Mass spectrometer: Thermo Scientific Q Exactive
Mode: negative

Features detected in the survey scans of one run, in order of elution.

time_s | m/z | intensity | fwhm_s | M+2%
397 | 512.986 | 5.4e4 | 9 | -
397 | 74.024 | 3.4e5 | 5 | -
397 | 165.041 | 1.5e5 | 8 | -
397 | 224.165 | 6.4e4 | 3 | -
397 | 156.005 | 6.0e4 | 7 | -
397 | 117.003 | 4.4e4 | 8 | -
398 | 200.023 | 2.7e5 | 9 | -
398 | 165.021 | 8.1e4 | 9 | -
398 | 227.005 | 5.6e4 | 4 | -
398 | 238.093 | 1.3e5 | 20 | -
398 | 105.955 | 1.2e5 | 3 | -
398 | 225.062 | 5.5e4 | 3 | -
398 | 139.051 | 5.4e4 | 6 | -
398 | 199.008 | 5.1e4 | 4 | -
398 | 105.019 | 4.9e4 | 6 | -
399 | 135.045 | 1.4e5 | 3 | -
399 | 239.059 | 1.2e5 | 9 | -
399 | 598.955 | 9.0e4 | 6 | -
399 | 311.168 | 8.6e4 | 6 | -
399 | 304.039 | 7.6e4 | 10 | -
399 | 516.951 | 7.5e4 | 7 | -
399 | 316.979 | 6.7e4 | 15 | -
399 | 215.051 | 5.1e4 | 7 | -
399 | 214.039 | 5.1e4 | 8 | -
399 | 234.976 | 3.0e5 | 13 | -
399 | 103.957 | 1.8e5 | 12 | -
399 | 158.989 | 1.6e5 | 17 | -
399 | 236.971 | 1.1e5 | 14 | -
399 | 114.936 | 1.1e5 | 6 | -
399 | 166.016 | 9.3e4 | 5 | -
399 | 504.971 | 6.0e4 | 3 | -
399 | 127.015 | 5.4e4 | 4 | -
399 | 94.965 | 4.8e4 | 5 | -
399 | 137.991 | 4.6e4 | 7 | -
399 | 265.147 | 4.4e4 | 5 | -
399 | 220.996 | 4.4e4 | 11 | -
400 | 119.976 | 2.0e5 | 7 | -
400 | 218.006 | 8.0e4 | 11 | -
400 | 166.015 | 7.7e4 | 11 | -
400 | 139.023 | 4.6e4 | 5 | -
400 | 337.235 | 4.5e4 | 2 | -
401 | 149.944 | 2.6e5 | 13 | -
401 | 314.946 | 1.9e5 | 11 | -
401 | 141.041 | 1.3e5 | 3 | -
401 | 82.003 | 9.2e4 | 3 | -
401 | 106.024 | 6.3e4 | 3 | -
401 | 115.015 | 5.6e4 | 2 | -
401 | 140.970 | 5.3e4 | 9 | -
401 | 114.920 | 4.6e4 | 3 | -
401 | 148.970 | 1.7e5 | 5 | -
401 | 147.963 | 7.9e4 | 5 | -
401 | 150.921 | 5.4e4 | 8 | -
401 | 140.910 | 5.1e4 | 6 | -
402 | 202.029 | 1.2e5 | 11 | -
402 | 112.999 | 7.0e4 | 33 | -
402 | 235.953 | 5.3e4 | 4 | -
402 | 197.043 | 4.8e4 | 7 | -
402 | 162.940 | 4.8e4 | 3 | -
402 | 178.072 | 4.6e4 | 3 | -
402 | 124.984 | 1.4e5 | 4 | -
402 | 450.980 | 1.2e5 | 7 | -
402 | 114.020 | 9.0e4 | 15 | -
402 | 159.887 | 6.0e4 | 6 | -
402 | 112.004 | 4.6e4 | 6 | -
403 | 74.024 | 2.3e5 | 2 | -
403 | 148.952 | 8.1e4 | 6 | -
403 | 232.975 | 5.9e4 | 9 | -
403 | 158.939 | 3.3e5 | 9 | -
403 | 157.976 | 2.1e5 | 5 | -
403 | 368.977 | 1.4e5 | 9 | -
403 | 159.939 | 1.3e5 | 6 | -
403 | 136.862 | 6.6e4 | 6 | -
403 | 259.130 | 5.6e4 | 5 | -
403 | 123.020 | 4.7e4 | 4 | -
404 | 160.935 | 4.1e5 | 5 | -
404 | 134.865 | 3.7e5 | 6 | -
404 | 328.984 | 2.8e5 | 20 | -
404 | 134.866 | 2.2e5 | 6 | -
404 | 136.863 | 1.7e5 | 7 | -
404 | 352.945 | 1.1e5 | 8 | -
404 | 157.994 | 1.1e5 | 6 | -
404 | 174.992 | 1.1e5 | 9 | -
404 | 117.929 | 9.8e4 | 5 | -
404 | 172.958 | 9.4e4 | 6 | -
404 | 434.948 | 8.1e4 | 7 | -
404 | 201.983 | 5.6e4 | 2 | -
404 | 100.946 | 5.0e4 | 6 | -
404 | 161.936 | 5.0e4 | 3 | -
405 | 119.077 | 2.5e5 | 23 | -
405 | 98.949 | 1.7e5 | 10 | -
405 | 105.955 | 1.0e5 | 8 | -
405 | 106.025 | 8.9e4 | 10 | -
405 | 165.021 | 7.4e4 | 12 | -
405 | 146.063 | 4.6e4 | 9 | -
405 | 92.011 | 1.1e5 | 8 | -
405 | 110.036 | 6.9e4 | 7 | -
405 | 266.187 | 4.6e4 | 3 | -
405 | 133.077 | 4.5e4 | 12 | -
405 | 148.044 | 4.4e4 | 7 | -
406 | 118.994 | 2.3e5 | 27 | -
406 | 119.076 | 1.5e5 | 3 | -
406 | 88.004 | 1.3e5 | 83 | -
406 | 80.917 | 5.0e4 | 8 | -
406 | 246.981 | 4.1e5 | 21 | -
406 | 286.974 | 2.1e5 | 15 | -
406 | 101.981 | 1.7e5 | 18 | -
406 | 107.994 | 9.2e4 | 147 | -
406 | 222.036 | 9.0e4 | 16 | -
406 | 133.051 | 7.4e4 | 6 | -
406 | 176.984 | 5.4e4 | 24 | -
407 | 181.014 | 1.5e5 | 10 | -
407 | 376.907 | 5.3e4 | 13 | -
408 | 143.915 | 1.2e5 | 19 | -
408 | 334.896 | 6.9e4 | 11 | -
408 | 179.035 | 4.6e4 | 8 | -
408 | 310.935 | 9.2e4 | 14 | -
408 | 106.025 | 7.6e4 | 17 | -
408 | 249.956 | 7.1e4 | 14 | -
408 | 440.886 | 7.0e4 | 10 | -
408 | 400.868 | 6.4e4 | 11 | -
408 | 268.924 | 4.4e4 | 11 | -
409 | 270.942 | 2.0e5 | 12 | -
409 | 294.903 | 1.5e5 | 11 | -
409 | 144.975 | 1.1e5 | 11 | -
409 | 135.045 | 1.0e5 | 5 | -
409 | 166.016 | 6.8e4 | 4 | -
410 | 201.113 | 6.4e4 | 6 | -
410 | 272.922 | 8.1e4 | 11 | -
410 | 356.904 | 7.6e4 | 9 | -
410 | 105.019 | 7.1e4 | 12 | -
410 | 202.033 | 5.7e4 | 14 | -
410 | 313.909 | 4.6e4 | 12 | -
411 | 188.939 | 2.0e5 | 11 | -
411 | 100.986 | 7.5e4 | 12 | -
412 | 204.970 | 4.2e5 | 13 | -
412 | 245.997 | 5.8e4 | 12 | -
412 | 158.043 | 5.0e4 | 15 | -
412 | 162.960 | 3.7e5 | 12 | -
413 | 164.039 | 3.4e5 | 15 | -
413 | 228.932 | 3.0e5 | 11 | -
413 | 182.989 | 4.7e4 | 21 | -
414 | 194.906 | 1.3e5 | 14 | -
414 | 171.066 | 9.2e4 | 21 | -
414 | 289.948 | 4.9e4 | 14 | -
415 | 135.045 | 1.1e5 | 8 | -
415 | 235.953 | 6.0e4 | 14 | -
415 | 273.917 | 5.0e4 | 11 | -
415 | 145.971 | 1.5e5 | 17 | -
415 | 207.945 | 1.2e5 | 12 | -
416 | 184.025 | 3.3e5 | 9 | -
416 | 140.035 | 2.8e5 | 11 | -
416 | 96.045 | 2.8e5 | 10 | -
417 | 156.028 | 2.0e5 | 15 | -
417 | 182.009 | 1.4e5 | 12 | -
418 | 265.083 | 1.5e5 | 8 | -
418 | 135.030 | 5.1e4 | 40 | -
419 | 148.952 | 7.5e4 | 138 | -
419 | 273.008 | 2.0e5 | 11 | -
419 | 289.039 | 1.0e5 | 10 | -
419 | 355.011 | 4.8e4 | 9 | -
420 | 118.993 | 1.7e5 | 7 | -
420 | 145.005 | 1.3e5 | 4 | -
421 | 249.047 | 4.0e5 | 27 | -
421 | 119.076 | 2.3e5 | 6 | -
421 | 145.118 | 1.7e5 | 4 | -
421 | 309.068 | 1.3e5 | 27 | -
421 | 207.036 | 1.1e5 | 11 | -
421 | 292.014 | 5.9e4 | 9 | -
421 | 313.001 | 5.0e4 | 8 | -
421 | 105.019 | 4.9e4 | 3 | -
421 | 187.097 | 1.5e5 | 22 | -
421 | 135.045 | 1.1e5 | 12 | -
421 | 286.102 | 7.4e4 | 11 | -
421 | 105.955 | 6.7e4 | 12 | -
422 | 129.019 | 2.3e5 | 60 | -
422 | 357.077 | 1.2e5 | 18 | -
422 | 229.044 | 8.5e4 | 24 | -
422 | 173.082 | 8.3e4 | 40 | -
423 | 165.040 | 1.2e5 | 24 | -
423 | 106.041 | 9.5e4 | 17 | -
424 | 145.006 | 2.8e5 | 4 | -
424 | 331.050 | 6.5e4 | 13 | -
424 | 417.098 | 5.2e4 | 14 | -
424 | 105.019 | 4.5e4 | 4 | -
424 | 189.088 | 4.4e4 | 13 | -
425 | 159.030 | 1.8e5 | 10 | -
425 | 143.035 | 5.4e4 | 53 | -
425 | 140.963 | 2.8e5 | 2 | -
426 | 228.068 | 1.0e5 | 21 | -
427 | 145.118 | 3.4e5 | 6 | -
427 | 141.071 | 3.1e5 | 14 | -
427 | 147.066 | 3.0e5 | 15 | -
427 | 159.066 | 1.6e5 | 40 | -
427 | 119.008 | 5.0e4 | 103 | -
428 | 395.116 | 9.0e4 | 18 | -
428 | 362.103 | 6.2e4 | 6 | -
429 | 291.131 | 4.5e5 | 9 | -
429 | 335.095 | 3.1e5 | 18 | -
429 | 101.072 | 1.9e5 | 15 | -
429 | 503.146 | 7.3e4 | 16 | -
